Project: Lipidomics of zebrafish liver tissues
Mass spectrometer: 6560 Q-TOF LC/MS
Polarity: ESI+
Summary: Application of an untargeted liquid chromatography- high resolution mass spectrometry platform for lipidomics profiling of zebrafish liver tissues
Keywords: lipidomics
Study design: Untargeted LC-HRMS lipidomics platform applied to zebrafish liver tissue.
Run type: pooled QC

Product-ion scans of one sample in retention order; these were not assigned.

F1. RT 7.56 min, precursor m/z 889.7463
123.1162 27
213.1348 35
355.0645 40
429.0938 25
545.4493 100
571.4728 45
575.5048 37
577.5126 74
595.4661 32
597.4773 17
627.5343 24
649.5195 30
855.7360 20
873.7562 32

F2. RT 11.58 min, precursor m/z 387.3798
91.0541 66
296.3298 100

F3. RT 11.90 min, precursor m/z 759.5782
184.0715 100
451.2523 4
488.1250 13

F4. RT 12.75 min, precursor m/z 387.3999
91.0544 95
134.0934 4
296.3315 100

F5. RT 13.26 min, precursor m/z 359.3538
91.0541 100
136.1015 4
184.1321 5
268.3005 66

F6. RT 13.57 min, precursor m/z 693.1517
430.0311 100

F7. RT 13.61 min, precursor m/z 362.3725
65.0364 4
91.0542 66
92.0573 41
203.0259 2
269.3046 21
270.3036 14
287.2939 6
362.3694 100

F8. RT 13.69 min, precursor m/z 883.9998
228.9815 23
268.9966 32
433.0096 19
474.9827 9
515.0068 100
557.0010 12
597.0028 14
638.9948 19
679.0081 11
720.9998 8
761.0237 7
762.0121 28
802.5395 8
843.0179 29

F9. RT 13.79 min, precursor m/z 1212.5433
268.9991 57
433.0046 100
515.0087 50
638.9969 17
679.0065 58
680.0231 27
721.0015 27
761.0195 18
803.0070 28
843.0218 55
844.0255 16
925.0201 59
1007.0287 34
1049.0215 16
